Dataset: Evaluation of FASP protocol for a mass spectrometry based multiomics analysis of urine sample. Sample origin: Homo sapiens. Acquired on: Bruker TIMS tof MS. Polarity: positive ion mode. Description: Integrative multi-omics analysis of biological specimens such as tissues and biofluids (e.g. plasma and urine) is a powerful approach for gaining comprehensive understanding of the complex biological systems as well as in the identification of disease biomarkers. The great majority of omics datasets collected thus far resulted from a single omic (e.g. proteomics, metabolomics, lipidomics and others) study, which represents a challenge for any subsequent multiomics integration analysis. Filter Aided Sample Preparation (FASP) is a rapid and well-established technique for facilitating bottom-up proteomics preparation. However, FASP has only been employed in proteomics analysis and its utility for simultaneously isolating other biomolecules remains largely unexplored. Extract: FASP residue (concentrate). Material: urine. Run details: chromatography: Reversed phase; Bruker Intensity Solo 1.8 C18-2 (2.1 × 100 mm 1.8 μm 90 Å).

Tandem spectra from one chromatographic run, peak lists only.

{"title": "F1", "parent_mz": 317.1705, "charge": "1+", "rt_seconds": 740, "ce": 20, "mz": [105.070, 123.080, 134.081, 141.070, 160.116, 257.080, 262.069, 272.178, 277.075], "intensity": [578, 609, 843, 500, 999, 827, 624, 780, 593]}

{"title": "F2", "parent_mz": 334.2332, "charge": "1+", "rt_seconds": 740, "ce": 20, "mz": [57.070, 61.013, 61.038, 93.070, 131.086, 168.136, 208.133, 218.996, 235.058, 334.236], "intensity": [180, 221, 196, 293, 211, 175, 237, 216, 216, 999]}

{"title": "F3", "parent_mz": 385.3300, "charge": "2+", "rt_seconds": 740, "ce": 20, "mz": [43.017, 45.033, 55.529, 55.828, 83.084, 117.029, 124.999, 142.087, 161.132, 163.972, 181.009, 184.073, 238.063, 253.736, 262.254, 265.273, 270.015, 271.202, 285.011, 367.244, 388.179, 465.300, 466.039], "intensity": [347, 999, 92, 92, 418, 92, 591, 398, 540, 194, 357, 438, 92, 92, 367, 296, 428, 540, 275, 224, 560, 92, 92]}

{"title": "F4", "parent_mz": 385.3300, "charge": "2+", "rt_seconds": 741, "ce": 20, "mz": [43.054, 52.435, 53.039, 57.070, 61.041, 67.054, 73.030, 91.342, 98.981, 105.068, 106.072, 110.031, 145.048, 148.004, 151.557, 158.306, 165.086, 185.076, 188.015, 206.369, 262.257, 264.271, 338.060, 340.353, 346.136, 367.244, 369.209, 387.247, 387.303, 397.810, 402.270, 613.228, 638.296], "intensity": [579, 111, 691, 974, 481, 641, 382, 111, 321, 999, 432, 469, 530, 469, 111, 111, 814, 654, 308, 111, 407, 530, 296, 333, 518, 814, 592, 518, 530, 111, 308, 111, 111]}

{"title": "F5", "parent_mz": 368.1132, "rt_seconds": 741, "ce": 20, "mz": [43.054, 43.070, 45.034, 53.002, 55.052, 57.070, 71.085, 83.084, 83.144, 91.056, 117.070, 133.064, 133.098, 135.175, 137.059, 143.050, 144.055, 147.116, 148.053, 159.040, 161.091, 175.083, 188.046, 203.068, 259.239, 288.158, 289.160, 338.265, 368.110], "intensity": [733, 323, 485, 409, 847, 419, 999, 333, 86, 514, 561, 466, 304, 86, 438, 837, 247, 371, 219, 342, 162, 504, 447, 495, 495, 599, 723, 989, 285]}

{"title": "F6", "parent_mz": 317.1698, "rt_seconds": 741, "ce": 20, "mz": [67.054, 87.867, 137.060, 149.088, 243.000, 245.150, 295.084], "intensity": [671, 123, 999, 588, 493, 534, 329]}

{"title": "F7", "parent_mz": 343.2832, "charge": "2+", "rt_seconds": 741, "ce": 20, "mz": [41.038, 41.352, 45.033, 53.038, 60.080, 61.050, 67.054, 71.085, 78.984, 86.095, 98.984, 109.098, 123.044, 124.998, 184.073, 191.144, 204.992, 215.333, 236.232, 253.083, 264.267, 265.168, 265.271, 266.276, 267.190, 292.167, 301.224, 305.482, 328.936, 366.748, 369.341, 502.903, 587.383], "intensity": [376, 173, 924, 443, 503, 428, 413, 413, 315, 421, 541, 526, 270, 398, 999, 346, 158, 68, 120, 406, 203, 263, 240, 150, 308, 240, 225, 68, 68, 68, 68, 68, 68]}

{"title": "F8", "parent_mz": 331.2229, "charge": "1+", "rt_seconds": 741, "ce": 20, "mz": [55.052, 79.052, 105.071, 168.981, 182.065, 187.113, 215.107, 230.990, 231.011, 303.154, 331.222], "intensity": [405, 419, 250, 128, 283, 169, 493, 115, 290, 283, 999]}

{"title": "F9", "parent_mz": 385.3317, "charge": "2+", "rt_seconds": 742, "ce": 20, "mz": [47.175, 61.039, 92.287, 99.338, 105.069, 118.921, 129.996, 133.856, 139.111, 145.021, 151.058, 162.067, 169.099, 180.094, 188.011, 239.773, 240.655, 265.268, 292.035, 340.358, 359.405, 373.009, 387.080], "intensity": [176, 803, 176, 176, 783, 803, 901, 176, 725, 646, 431, 999, 744, 548, 685, 176, 176, 568, 548, 450, 176, 255, 705]}

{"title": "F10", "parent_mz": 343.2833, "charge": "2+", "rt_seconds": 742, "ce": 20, "mz": [43.054, 45.036, 57.072, 60.081, 72.486, 81.031, 81.372, 86.072, 88.076, 96.459, 98.982, 124.999, 147.981, 166.060, 184.073, 184.093, 190.870, 191.279, 193.155, 195.065, 264.267, 265.201, 265.273, 276.664, 282.276, 283.263, 289.080, 300.601, 345.166, 366.062, 395.225, 406.173], "intensity": [793, 494, 659, 309, 93, 484, 319, 206, 402, 93, 93, 536, 350, 124, 999, 247, 536, 93, 309, 412, 989, 113, 330, 93, 371, 515, 268, 93, 258, 93, 93, 93]}

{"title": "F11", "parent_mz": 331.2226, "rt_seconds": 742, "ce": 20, "mz": [41.041, 43.053, 45.032, 53.003, 57.933, 78.009, 115.053, 163.109, 173.089, 197.127, 209.908, 217.016, 238.942, 249.004, 253.190, 262.022, 317.783, 318.086, 331.224], "intensity": [476, 453, 488, 209, 593, 488, 999, 453, 407, 500, 383, 837, 465, 290, 372, 476, 500, 418, 848]}

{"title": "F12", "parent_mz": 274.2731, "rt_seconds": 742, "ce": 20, "mz": [53.040, 55.024, 67.053, 67.968, 70.065, 102.985, 153.969, 175.115, 214.171, 274.273], "intensity": [909, 640, 494, 202, 348, 101, 101, 449, 404, 999]}

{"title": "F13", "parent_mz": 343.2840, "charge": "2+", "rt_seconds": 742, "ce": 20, "mz": [55.054, 56.049, 57.070, 58.995, 60.085, 67.054, 71.072, 81.069, 94.796, 109.062, 125.298, 126.578, 151.105, 151.977, 159.080, 184.072, 186.218, 187.148, 191.117, 200.142, 215.167, 236.170, 264.267, 265.160, 265.270, 345.151, 345.201, 391.938, 416.713], "intensity": [284, 462, 389, 210, 426, 327, 148, 278, 173, 296, 55, 247, 204, 351, 228, 160, 55, 407, 339, 308, 234, 314, 999, 160, 327, 55, 284, 111, 55]}

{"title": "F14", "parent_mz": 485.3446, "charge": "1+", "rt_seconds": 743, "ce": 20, "mz": [45.034, 72.082, 89.035, 147.116, 154.157, 219.108, 222.148, 225.221, 244.840, 249.766, 271.184, 291.229, 309.277, 350.047, 359.205, 367.180, 387.213], "intensity": [999, 354, 82, 354, 82, 164, 300, 472, 309, 82, 336, 463, 318, 309, 309, 173, 191]}

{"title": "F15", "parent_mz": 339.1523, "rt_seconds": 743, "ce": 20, "mz": [41.038, 46.065, 55.054, 57.069, 62.981, 67.053, 71.086, 77.966, 102.717, 210.449, 215.178, 250.159, 266.129, 279.156, 292.220, 322.114], "intensity": [986, 670, 500, 736, 999, 579, 526, 880, 118, 118, 526, 683, 408, 539, 421, 315]}

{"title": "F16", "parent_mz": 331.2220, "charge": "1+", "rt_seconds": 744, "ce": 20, "mz": [85.030, 102.947, 106.072, 129.070, 145.063, 168.081, 191.105, 194.083, 205.158, 220.232, 268.137, 331.225], "intensity": [999, 666, 736, 543, 543, 526, 596, 648, 701, 158, 596, 894]}

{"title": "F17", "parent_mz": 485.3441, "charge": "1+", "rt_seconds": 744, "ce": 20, "mz": [43.020, 43.055, 45.032, 57.069, 100.954, 133.089, 165.088, 169.064, 212.048, 226.849, 266.116, 291.227, 359.207, 361.744, 380.087, 381.105, 421.836, 461.200, 468.383], "intensity": [884, 941, 999, 596, 730, 672, 922, 538, 173, 173, 250, 634, 615, 442, 384, 692, 173, 173, 730]}

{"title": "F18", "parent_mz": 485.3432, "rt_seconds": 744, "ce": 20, "mz": [45.031, 57.069, 166.140, 168.087, 195.010, 223.098, 245.126, 245.221, 291.230, 295.878, 308.257, 314.272, 337.213, 359.226, 404.186, 428.055, 470.767], "intensity": [999, 674, 108, 108, 241, 253, 433, 108, 470, 108, 325, 710, 385, 421, 470, 277, 108]}

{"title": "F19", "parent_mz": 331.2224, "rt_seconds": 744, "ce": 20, "mz": [43.019, 151.040, 175.147, 189.168, 247.066, 270.240, 282.310, 284.294, 285.144, 331.223], "intensity": [859, 883, 558, 836, 999, 534, 302, 441, 906, 720]}

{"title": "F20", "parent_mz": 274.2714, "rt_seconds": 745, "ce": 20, "mz": [41.039, 55.017, 131.089, 201.126, 201.164, 212.237, 255.217, 255.249, 258.096, 274.275], "intensity": [753, 720, 557, 786, 737, 508, 295, 688, 753, 999]}

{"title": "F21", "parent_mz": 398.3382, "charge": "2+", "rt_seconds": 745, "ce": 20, "mz": [43.054, 45.033, 55.060, 57.069, 59.049, 60.081, 71.085, 71.122, 73.031, 85.102, 86.094, 89.057, 93.067, 105.069, 110.035, 119.084, 121.099, 124.997, 135.114, 149.131, 162.942, 184.072, 185.074, 205.996, 225.195, 255.211, 262.220, 262.254, 264.267, 271.152, 272.157, 296.294, 355.210, 478.324, 479.345, 527.290], "intensity": [657, 999, 564, 300, 378, 392, 757, 364, 371, 450, 400, 507, 185, 228, 400, 200, 342, 314, 150, 214, 178, 778, 185, 321, 214, 228, 243, 592, 507, 214, 257, 200, 243, 228, 257, 392]}

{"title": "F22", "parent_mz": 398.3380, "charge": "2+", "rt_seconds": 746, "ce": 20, "mz": [41.038, 43.053, 44.057, 45.033, 53.039, 55.054, 57.069, 60.081, 61.039, 62.983, 69.069, 78.043, 87.097, 89.059, 119.086, 121.063, 123.115, 133.100, 135.115, 135.981, 141.070, 149.131, 163.146, 184.073, 184.203, 187.074, 219.013, 226.007, 262.253, 265.860, 291.235, 297.074, 319.193, 361.182, 419.256, 651.395], "intensity": [132, 470, 180, 999, 250, 202, 132, 426, 202, 202, 147, 154, 88, 114, 103, 341, 151, 143, 162, 110, 169, 162, 129, 521, 217, 129, 132, 103, 176, 217, 136, 224, 173, 121, 92, 132]}

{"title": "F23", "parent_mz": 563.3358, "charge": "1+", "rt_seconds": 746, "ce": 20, "mz": [148.909, 164.036, 217.157, 238.119, 263.097, 268.280, 291.230, 293.242, 369.129, 372.220, 386.131, 387.257, 388.302, 403.143, 445.262, 462.014, 563.337], "intensity": [78, 160, 177, 156, 156, 39, 95, 121, 104, 151, 143, 164, 182, 138, 156, 160, 999]}

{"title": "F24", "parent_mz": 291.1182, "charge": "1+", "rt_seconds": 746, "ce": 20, "mz": [55.934, 105.068, 109.100, 173.025, 211.067, 277.748], "intensity": [735, 911, 999, 264, 940, 264]}

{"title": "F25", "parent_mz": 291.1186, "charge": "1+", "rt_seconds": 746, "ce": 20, "mz": [41.038, 55.941, 103.095, 117.012, 117.076, 228.231], "intensity": [892, 999, 464, 161, 606, 731]}

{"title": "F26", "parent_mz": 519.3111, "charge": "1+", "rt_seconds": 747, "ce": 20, "mz": [104.109, 149.132, 178.129, 180.099, 184.073, 326.273, 334.099, 338.202, 343.227, 364.266, 371.762, 371.783, 409.156, 517.325, 519.312], "intensity": [209, 192, 231, 237, 175, 192, 130, 51, 113, 51, 265, 51, 192, 203, 999]}

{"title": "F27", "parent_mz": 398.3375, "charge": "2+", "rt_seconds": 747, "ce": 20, "mz": [41.045, 43.017, 43.053, 44.049, 45.034, 46.038, 46.065, 53.038, 55.054, 57.074, 61.040, 71.093, 85.100, 111.982, 117.053, 121.060, 124.997, 148.086, 166.064, 184.073, 184.092, 186.987, 200.020, 213.046, 262.251, 264.266, 265.954, 271.155, 272.161, 320.118, 355.201, 370.241, 379.217, 400.073, 401.152, 478.330], "intensity": [307, 158, 178, 218, 396, 415, 257, 193, 173, 134, 326, 297, 257, 242, 267, 326, 134, 183, 158, 999, 311, 168, 173, 188, 232, 346, 198, 158, 208, 158, 203, 326, 143, 203, 129, 203]}

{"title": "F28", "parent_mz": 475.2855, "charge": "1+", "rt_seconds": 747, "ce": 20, "mz": [69.074, 159.079, 166.062, 263.100, 301.210, 363.214, 455.538, 473.233, 475.285], "intensity": [111, 121, 160, 128, 59, 49, 46, 29, 999]}

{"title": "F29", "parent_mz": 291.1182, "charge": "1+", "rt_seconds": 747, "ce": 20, "mz": [45.034, 65.037, 117.068, 173.917, 192.013, 193.047, 196.964, 199.147, 218.095, 227.935, 274.145], "intensity": [853, 999, 937, 937, 645, 270, 187, 812, 645, 187, 208]}

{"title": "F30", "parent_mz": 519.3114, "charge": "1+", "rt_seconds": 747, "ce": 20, "mz": [70.094, 120.959, 184.070, 193.158, 262.020, 265.778, 309.097, 309.810, 340.082, 343.192, 345.250, 352.249, 358.392, 372.180, 375.196, 375.940, 491.796, 498.693, 519.310], "intensity": [15, 15, 154, 46, 15, 15, 59, 15, 33, 79, 38, 29, 15, 15, 147, 47, 80, 85, 999]}

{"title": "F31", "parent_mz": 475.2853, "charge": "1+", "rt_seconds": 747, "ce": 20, "mz": [41.038, 86.099, 184.070, 270.074, 298.968, 331.137, 363.177, 415.146, 419.320, 420.240, 475.284], "intensity": [101, 95, 81, 65, 41, 57, 50, 44, 57, 35, 999]}

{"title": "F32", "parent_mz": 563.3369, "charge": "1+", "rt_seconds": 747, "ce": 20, "mz": [43.054, 197.077, 235.784, 248.793, 269.150, 314.096, 325.147, 372.213, 405.141, 417.277, 422.271, 473.236, 489.144, 501.886, 545.211, 545.964, 563.337], "intensity": [34, 60, 13, 13, 54, 13, 44, 16, 80, 50, 42, 63, 47, 50, 31, 13, 999]}

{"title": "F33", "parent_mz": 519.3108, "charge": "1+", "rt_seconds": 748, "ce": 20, "mz": [43.053, 55.053, 116.880, 122.960, 174.995, 188.111, 232.001, 245.227, 278.099, 325.274, 331.178, 359.712, 386.218, 386.957, 460.016, 470.972, 519.313], "intensity": [51, 49, 11, 24, 36, 57, 55, 33, 47, 34, 33, 11, 48, 11, 13, 11, 999]}

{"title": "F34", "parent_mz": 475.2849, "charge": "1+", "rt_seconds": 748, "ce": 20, "mz": [44.049, 45.033, 67.956, 175.157, 175.173, 184.070, 187.047, 195.968, 249.088, 283.260, 302.074, 337.277, 392.953, 393.205, 421.252, 473.431, 475.283], "intensity": [93, 103, 18, 123, 42, 93, 18, 73, 75, 77, 69, 61, 65, 46, 81, 20, 999]}

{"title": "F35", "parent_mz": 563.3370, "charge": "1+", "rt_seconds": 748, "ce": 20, "mz": [222.866, 253.196, 257.062, 257.296, 259.143, 295.229, 317.173, 327.102, 387.269, 419.219, 435.259, 451.874, 472.659, 496.561, 539.304, 563.337], "intensity": [40, 17, 42, 42, 84, 17, 82, 36, 61, 102, 35, 19, 109, 71, 31, 999]}

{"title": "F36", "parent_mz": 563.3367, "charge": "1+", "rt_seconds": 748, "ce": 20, "mz": [123.042, 151.087, 177.970, 184.084, 184.892, 254.147, 340.153, 343.195, 377.224, 379.052, 384.269, 388.210, 427.082, 455.187, 489.251, 501.136, 552.698, 563.339], "intensity": [63, 91, 123, 81, 78, 81, 48, 118, 86, 88, 138, 93, 121, 65, 23, 118, 146, 999]}

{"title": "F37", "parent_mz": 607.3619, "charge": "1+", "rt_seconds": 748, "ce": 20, "mz": [265.257, 275.095, 281.079, 313.102, 313.125, 432.155, 435.297, 452.914, 520.509, 605.554, 607.361], "intensity": [105, 78, 127, 393, 62, 94, 100, 24, 40, 75, 999]}

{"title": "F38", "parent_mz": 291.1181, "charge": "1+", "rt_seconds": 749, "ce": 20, "mz": [69.349, 115.659, 179.140], "intensity": [243, 243, 999]}

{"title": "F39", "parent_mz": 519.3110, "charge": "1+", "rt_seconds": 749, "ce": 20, "mz": [95.084, 120.077, 184.079, 262.323, 269.979, 342.246, 343.221, 364.145, 375.202, 381.096, 400.099, 417.310, 440.134, 495.249, 519.311], "intensity": [65, 60, 43, 17, 38, 111, 67, 40, 56, 76, 73, 81, 52, 14, 999]}

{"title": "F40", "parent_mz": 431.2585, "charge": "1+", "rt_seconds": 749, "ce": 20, "mz": [53.039, 69.070, 180.863, 184.074, 189.211, 215.174, 218.937, 248.944, 255.210, 262.249, 268.038, 277.048, 310.261, 310.876, 313.103, 323.050, 335.260, 343.224, 348.095, 377.239, 412.208, 412.303, 426.881, 431.259], "intensity": [105, 63, 57, 43, 36, 51, 93, 99, 51, 50, 62, 28, 50, 26, 50, 53, 65, 26, 43, 31, 14, 65, 14, 999]}
